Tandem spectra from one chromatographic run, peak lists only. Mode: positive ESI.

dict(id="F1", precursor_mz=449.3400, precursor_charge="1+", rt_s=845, ms2={99.1319: 142, 129.0107: 131, 141.1072: 837, 143.1556: 151, 145.0845: 78, 165.1828: 89, 167.1818: 92, 168.0593: 84, 183.8306: 76, 211.2113: 112, 289.3259: 212, 290.2347: 640, 291.1798: 820, 308.1983: 333, 309.2784: 688, 344.2589: 63, 349.3477: 158, 364.2111: 134, 367.0549: 119, 378.1600: 105, 380.9805: 249, 383.0742: 81, 389.1353: 342, 390.7365: 380, 393.3423: 121, 396.2730: 98, 404.9541: 123, 406.1353: 100, 408.0879: 135, 413.3780: 243, 431.3485: 1000, 432.2187: 197, 433.1423: 111, 438.3769: 165, 439.8791: 72, 440.8636: 199})

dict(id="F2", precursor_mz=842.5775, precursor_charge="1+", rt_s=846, ms2={184.1538: 198, 360.0857: 49, 397.0907: 125, 421.2567: 82, 469.4884: 54, 502.4210: 64, 509.1064: 142, 518.5189: 116, 522.6630: 147, 591.0775: 90, 624.2870: 53, 627.5104: 122, 672.0401: 135, 675.6645: 110, 687.5436: 76, 715.6783: 99, 722.6979: 262, 732.1633: 104, 757.7128: 1000, 758.5882: 235, 760.9094: 396, 761.6209: 62, 770.5483: 115, 774.5916: 103, 782.6028: 278, 783.7346: 254, 785.4857: 61, 796.9596: 70, 800.4036: 170, 806.2267: 113, 806.9258: 76, 810.2666: 140, 822.3351: 58, 824.6924: 213, 825.7791: 64, 833.0562: 94})

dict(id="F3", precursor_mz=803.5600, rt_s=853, ms2={203.1141: 76, 204.1140: 31, 219.1558: 1000, 220.1130: 801, 221.1187: 171, 561.2749: 27, 674.3014: 30, 721.3408: 21, 729.4089: 23, 730.4576: 95, 784.7720: 51, 785.9548: 166, 786.6435: 324})

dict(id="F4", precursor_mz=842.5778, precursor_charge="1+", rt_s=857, ms2={184.1645: 182, 219.1805: 226, 387.2267: 102, 585.4171: 233, 598.3499: 123, 606.1111: 141, 654.4830: 88, 659.5875: 233, 691.9881: 75, 693.0388: 76, 696.9720: 88, 701.5576: 247, 702.8411: 115, 723.0237: 194, 736.1155: 167, 736.9064: 244, 739.5227: 121, 757.2277: 1000, 758.2195: 152, 759.9655: 120, 762.1991: 137, 762.9844: 319, 766.3615: 134, 773.3371: 212, 775.9446: 138, 780.9246: 97, 782.6486: 678, 783.5637: 890, 784.9545: 243, 785.9977: 71, 798.2851: 94, 799.1917: 216, 800.2108: 129, 824.7755: 414, 825.5571: 90, 833.5498: 126})

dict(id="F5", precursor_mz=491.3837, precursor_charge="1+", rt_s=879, ms2={190.0619: 30, 239.1093: 25, 370.9768: 58, 372.2073: 23, 406.0502: 38, 407.0188: 63, 409.2200: 74, 415.1463: 25, 420.3536: 20, 431.1017: 25, 432.4377: 31, 433.1056: 133, 447.2069: 34, 449.8472: 32, 455.5589: 20, 473.4563: 122, 474.7554: 56, 482.8990: 1000, 483.6989: 28})

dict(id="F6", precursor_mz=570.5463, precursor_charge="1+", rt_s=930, ms2={121.1041: 34, 123.0778: 50, 125.0760: 32, 135.1049: 83, 137.1068: 37, 151.1828: 30, 153.1318: 30, 158.1716: 30, 172.2148: 29, 207.2018: 48, 225.2154: 422, 254.2948: 189, 271.3355: 57, 272.2956: 1000, 283.1240: 26, 328.3512: 130, 496.6657: 128, 514.4788: 68})

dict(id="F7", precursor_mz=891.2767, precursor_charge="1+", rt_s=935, ms2={136.9627: 50, 163.0367: 63, 228.9594: 55, 268.2030: 53, 270.8047: 58, 283.0189: 546, 286.8859: 58, 302.9615: 1000, 303.9541: 84, 308.0700: 67, 317.3018: 69, 320.9656: 206, 435.3133: 62, 435.4470: 67, 470.2640: 95, 499.5397: 69, 523.2762: 77, 527.1654: 136, 545.1792: 238, 546.1901: 75, 573.3146: 61, 574.2458: 214, 592.2597: 150, 593.2568: 82, 631.5084: 88, 649.5093: 84, 654.5202: 83, 728.4449: 107, 729.4570: 105, 777.4156: 64, 815.7039: 55, 816.4659: 118})

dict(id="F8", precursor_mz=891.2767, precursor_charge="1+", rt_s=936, ms2={283.1363: 249, 302.9505: 663, 303.9968: 99, 527.0523: 109, 545.1611: 565, 546.2281: 190, 571.5683: 76, 574.3585: 95, 587.2032: 95, 592.3405: 726, 593.3102: 259, 609.6055: 700, 619.1801: 531, 620.3246: 149, 629.3763: 108, 631.5300: 542, 649.3401: 207, 666.2778: 490, 667.4282: 142, 720.3994: 103, 728.4795: 71, 773.6325: 112, 798.5517: 82, 802.1597: 90, 806.1367: 193, 806.9446: 216, 808.6512: 603, 809.5045: 605, 816.5314: 1000, 817.5782: 572, 831.1882: 292, 833.5847: 149, 855.3419: 67, 862.6998: 119, 872.5549: 90, 873.6691: 122})

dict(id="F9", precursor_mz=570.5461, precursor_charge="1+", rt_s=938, ms2={121.0137: 30, 123.1337: 38, 125.0773: 18, 135.0432: 68, 137.0246: 40, 149.0679: 47, 151.0850: 29, 153.1317: 24, 158.1335: 27, 163.0964: 21, 172.1937: 22, 207.1479: 46, 225.1503: 409, 254.2518: 168, 271.2863: 53, 272.2529: 809, 283.1912: 17, 328.2851: 114, 496.4940: 96, 514.3026: 89, 570.5377: 1000})

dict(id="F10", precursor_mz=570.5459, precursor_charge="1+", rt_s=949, ms2={121.0357: 53, 123.1514: 52, 125.0640: 24, 135.0770: 91, 137.1302: 45, 149.0546: 50, 151.1256: 37, 153.0722: 30, 158.1603: 34, 163.1256: 26, 172.1384: 24, 207.1869: 42, 225.1621: 476, 254.2557: 214, 271.2968: 75, 272.2580: 1000, 328.2940: 134, 496.5112: 124, 514.6248: 32})

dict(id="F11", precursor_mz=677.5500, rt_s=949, ms2={184.0733: 1000, 185.0769: 301, 186.0778: 129})

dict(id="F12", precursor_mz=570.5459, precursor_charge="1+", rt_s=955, ms2={121.0893: 43, 123.0983: 52, 125.1322: 27, 135.1139: 86, 137.1069: 55, 149.1366: 49, 151.1736: 36, 153.0879: 32, 158.1912: 33, 207.2126: 45, 225.2254: 485, 272.3326: 1000, 328.3609: 136, 496.5951: 122, 514.7034: 26})

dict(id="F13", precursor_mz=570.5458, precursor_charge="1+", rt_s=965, ms2={121.0926: 36, 123.1498: 35, 125.1128: 17, 135.0240: 79, 137.1765: 35, 149.1494: 47, 151.0871: 32, 153.0877: 26, 163.1663: 23, 207.1525: 38, 225.1682: 366, 254.2476: 154, 271.2288: 63, 272.2610: 758, 283.2672: 17, 328.2894: 121, 496.5189: 99, 514.5471: 18, 570.5531: 1000})

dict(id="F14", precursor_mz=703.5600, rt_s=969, ms2={184.0149: 1000, 184.9757: 202, 186.0029: 35, 684.5007: 106, 685.5256: 43})

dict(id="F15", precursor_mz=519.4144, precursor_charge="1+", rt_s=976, ms2={138.0951: 24, 257.2358: 41, 262.2354: 237, 263.2700: 299, 384.3986: 39, 385.4286: 37, 392.3946: 27, 393.2918: 58, 460.4201: 36, 477.1538: 31, 483.4713: 21, 488.9068: 24, 489.5916: 75, 500.4459: 162, 501.5229: 1000, 510.3675: 34})

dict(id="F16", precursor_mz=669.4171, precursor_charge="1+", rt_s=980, ms2={311.1747: 34, 342.7448: 36, 371.3434: 28, 441.4828: 21, 469.6999: 21, 476.2106: 41, 479.2437: 22, 488.4350: 32, 529.2783: 26, 543.0759: 35, 544.4484: 46, 548.4568: 42, 562.8110: 64, 565.4173: 20, 567.2280: 25, 583.8444: 59, 585.1921: 46, 587.4940: 39, 597.5314: 22, 609.4134: 45, 611.3386: 1000, 616.5274: 56, 633.4760: 26, 651.4850: 118, 652.4763: 64, 660.2253: 74})

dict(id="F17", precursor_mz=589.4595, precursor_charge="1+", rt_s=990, ms2={263.2960: 23, 327.2530: 31, 430.0220: 20, 455.2461: 25, 469.3600: 108, 503.9618: 36, 507.1204: 38, 513.2635: 28, 521.1337: 33, 529.4341: 27, 531.3466: 1000, 545.8165: 27, 570.8081: 52, 580.5068: 22})

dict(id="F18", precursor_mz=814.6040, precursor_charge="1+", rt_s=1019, ms2={135.0114: 33, 146.9819: 408, 152.8942: 35, 184.0732: 640, 208.1766: 32, 222.1286: 32, 275.0224: 38, 335.1754: 32, 344.4247: 39, 367.0447: 36, 390.7153: 32, 429.2195: 36, 483.9735: 34, 609.4841: 145, 631.4692: 1000, 639.4730: 42, 679.5411: 31, 737.1412: 41, 755.4639: 102, 775.6867: 36})

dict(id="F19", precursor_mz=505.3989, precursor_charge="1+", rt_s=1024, ms2={384.4224: 30, 445.3665: 27, 459.3861: 23, 474.9692: 22, 487.5092: 87, 496.8502: 1000, 497.5179: 342})

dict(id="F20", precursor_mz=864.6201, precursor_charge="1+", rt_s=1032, ms2={478.3832: 54, 524.3703: 48, 526.2746: 27, 540.3466: 34, 553.7557: 20, 554.9175: 26, 580.3463: 41, 603.5740: 47, 604.5449: 257, 608.3900: 41, 623.6996: 55, 643.6736: 121, 667.6271: 79, 668.6664: 30, 679.4872: 48, 681.4838: 64, 722.9994: 41, 779.5935: 251, 802.6885: 24, 804.5964: 176, 805.7485: 91, 806.6030: 1000, 808.4329: 61, 818.5804: 91, 828.6129: 51, 846.7029: 68, 847.7136: 35})

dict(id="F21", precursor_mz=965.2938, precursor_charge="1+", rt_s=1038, ms2={353.3547: 50, 357.4396: 44, 524.4125: 35, 615.5079: 30, 684.5272: 28, 708.2084: 35, 741.6929: 35, 744.9870: 32, 771.5255: 41, 778.5635: 121, 780.5308: 32, 781.8718: 106, 802.6097: 568, 803.6495: 321, 804.7079: 68, 806.7671: 50, 825.3710: 29, 828.6737: 57, 829.7773: 73, 833.6852: 27, 845.6735: 43, 854.8146: 77, 879.6422: 288, 880.7056: 221, 882.3376: 62, 883.6852: 39, 890.7193: 67, 897.5919: 41, 902.7049: 37, 904.6008: 86, 905.6030: 65, 907.5726: 1000, 908.3966: 33, 912.5506: 33, 947.7214: 607, 948.8546: 271})

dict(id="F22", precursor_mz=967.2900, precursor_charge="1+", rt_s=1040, ms2={303.0004: 105, 479.3203: 80, 603.6907: 476, 604.4807: 221, 606.2788: 112, 685.3381: 80, 738.4789: 93, 741.4926: 94, 778.6140: 285, 779.6821: 280, 802.5078: 849, 803.7046: 506, 804.5979: 798, 805.7052: 449, 806.7448: 124, 811.2374: 87, 814.1343: 81, 819.5859: 247, 825.5032: 92, 826.5656: 83, 828.6808: 156, 847.5667: 97, 855.6753: 100, 863.4731: 171, 864.4456: 75, 881.5764: 852, 882.6301: 142, 884.6360: 623, 885.3955: 99, 905.7281: 133, 906.7050: 341, 907.6863: 1000, 908.5957: 819, 909.6172: 372, 948.6251: 84, 949.7022: 321})

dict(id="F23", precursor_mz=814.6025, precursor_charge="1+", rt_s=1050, ms2={104.1071: 40, 111.9884: 34, 112.8404: 25, 125.0001: 48, 164.8975: 30, 177.9347: 29, 184.0732: 1000, 185.0787: 38, 220.1125: 26, 239.9107: 27, 319.1983: 51, 414.3201: 29, 443.2592: 50, 502.3282: 376, 503.3304: 161, 504.3452: 79, 519.3038: 33, 524.3140: 74, 525.3155: 40, 526.3252: 78, 570.6306: 29, 599.5051: 39, 673.5290: 47, 754.2930: 32, 785.4451: 39, 812.7645: 32, 814.6058: 78})

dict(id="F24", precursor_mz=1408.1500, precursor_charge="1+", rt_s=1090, ms2={685.6407: 29, 686.6578: 32, 703.7418: 864, 704.6239: 1000, 705.5734: 189, 717.6488: 33, 718.6464: 38, 886.7672: 492, 887.7102: 728, 888.6492: 165})

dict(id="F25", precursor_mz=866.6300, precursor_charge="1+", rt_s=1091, ms2={522.6744: 24, 683.6078: 20, 807.6635: 154, 808.5870: 1000, 828.6544: 50, 848.7416: 109})

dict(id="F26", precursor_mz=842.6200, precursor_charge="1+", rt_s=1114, ms2={144.8697: 50, 146.9818: 204, 168.9629: 45, 176.8611: 52, 184.0734: 1000, 277.7141: 54, 282.0412: 59, 313.2750: 57, 381.2758: 45, 478.3311: 123, 490.3131: 42, 526.3347: 128, 565.2247: 53, 599.5021: 118, 621.4849: 318, 624.2993: 128, 648.5234: 59, 700.1574: 44, 745.4776: 123, 761.4547: 80, 820.5166: 126})

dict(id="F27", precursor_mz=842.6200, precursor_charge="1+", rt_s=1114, ms2={184.0394: 32, 605.6623: 32, 783.5920: 236, 784.5996: 729, 804.6088: 1000, 805.6562: 235})

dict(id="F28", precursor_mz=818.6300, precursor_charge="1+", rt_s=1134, ms2={184.0275: 1000, 532.3360: 24, 759.4280: 169, 760.5850: 537, 780.5917: 326, 781.6681: 64, 801.7553: 31})

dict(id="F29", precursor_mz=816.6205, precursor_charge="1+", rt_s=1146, ms2={184.0017: 1000, 502.3138: 52, 504.3118: 97, 505.3708: 52, 526.3514: 24, 527.3219: 22, 550.3104: 149, 674.8320: 145, 675.5115: 150, 757.5484: 50, 758.5562: 149, 773.5536: 28, 799.6071: 112})

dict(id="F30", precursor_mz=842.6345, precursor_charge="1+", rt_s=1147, ms2={146.9819: 449, 155.9769: 34, 184.0733: 836, 198.8990: 34, 267.0798: 35, 270.1757: 36, 358.0032: 36, 453.5351: 42, 513.2346: 48, 523.7993: 36, 637.5157: 218, 653.7146: 32, 655.2791: 37, 659.5000: 1000, 661.3455: 45, 693.5899: 37, 772.5203: 38, 783.4930: 136, 799.2807: 42})

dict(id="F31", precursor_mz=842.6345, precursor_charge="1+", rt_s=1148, ms2={184.0968: 29, 659.5582: 160, 783.5356: 1000, 784.6258: 663})

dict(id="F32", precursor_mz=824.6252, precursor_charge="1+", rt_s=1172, ms2={124.9998: 41, 160.8080: 21, 162.9559: 31, 184.0734: 1000, 185.0772: 153, 186.0780: 85, 198.0885: 117, 199.8750: 23, 765.4617: 46, 817.3180: 24})

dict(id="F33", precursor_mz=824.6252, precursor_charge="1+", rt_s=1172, ms2={184.0280: 192, 185.1107: 32, 625.5921: 40, 641.5497: 28, 765.4776: 1000, 766.6105: 855, 806.5576: 31})

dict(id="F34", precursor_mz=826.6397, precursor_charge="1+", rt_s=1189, ms2={184.1256: 214, 335.9164: 22, 377.1296: 20, 440.2718: 21, 445.8832: 26, 462.4211: 121, 463.5680: 66, 464.4131: 37, 516.1227: 38, 528.5621: 26, 544.2673: 22, 554.1878: 45, 559.5566: 22, 590.5414: 24, 627.5792: 55, 641.5737: 27, 643.5508: 62, 647.4681: 37, 685.5139: 33, 764.7822: 31, 765.6428: 27, 766.5789: 93, 767.6260: 1000, 768.6738: 512, 791.8714: 36, 794.8208: 91, 798.6034: 33, 800.1105: 61, 806.5820: 55, 807.8758: 21, 808.7419: 39, 809.4848: 37, 817.4434: 23})

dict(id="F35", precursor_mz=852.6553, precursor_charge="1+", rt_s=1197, ms2={183.9919: 55, 464.4303: 43, 488.5261: 93, 490.3781: 53, 506.0431: 30, 520.4207: 55, 522.2390: 56, 586.4275: 29, 626.8948: 39, 629.7294: 78, 668.5654: 74, 669.4620: 130, 676.6013: 49, 685.6562: 38, 735.6058: 137, 754.5884: 39, 756.5856: 27, 765.6700: 35, 769.5088: 31, 770.5937: 210, 774.6046: 39, 781.6286: 33, 789.7155: 46, 791.5578: 75, 792.7743: 216, 793.6414: 861, 794.6619: 1000, 795.8262: 59, 806.6525: 62, 807.6207: 41, 822.4664: 31, 823.5830: 39, 832.6928: 117, 834.5779: 152, 845.7775: 53, 852.6544: 186})

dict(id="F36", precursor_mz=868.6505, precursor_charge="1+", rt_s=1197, ms2={464.5089: 24, 490.5018: 97, 612.0179: 23, 808.6050: 67, 809.7280: 168, 810.6710: 1000, 818.3860: 56, 850.5940: 24})

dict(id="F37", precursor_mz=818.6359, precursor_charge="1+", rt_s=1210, ms2={184.0546: 323, 690.2191: 32, 758.6741: 59, 759.5939: 347, 760.6520: 1000})

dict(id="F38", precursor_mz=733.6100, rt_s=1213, ms2={184.0734: 1000, 185.0771: 249, 186.0777: 107})

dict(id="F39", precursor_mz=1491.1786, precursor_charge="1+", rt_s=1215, ms2={713.6508: 23, 731.6433: 533, 745.6729: 29, 760.6417: 760, 774.6542: 79, 943.6705: 1000})

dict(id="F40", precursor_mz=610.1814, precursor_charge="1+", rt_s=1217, ms2={147.0657: 42, 149.0450: 142, 221.0847: 311, 225.0431: 22, 239.0951: 90, 266.9993: 112, 281.0512: 200, 285.0097: 196, 299.0617: 135, 326.9657: 26, 344.9768: 34, 355.0700: 1000, 400.9850: 154, 415.0367: 105, 418.9956: 47, 489.0559: 23})

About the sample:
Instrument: LTQ Velos ETD
Run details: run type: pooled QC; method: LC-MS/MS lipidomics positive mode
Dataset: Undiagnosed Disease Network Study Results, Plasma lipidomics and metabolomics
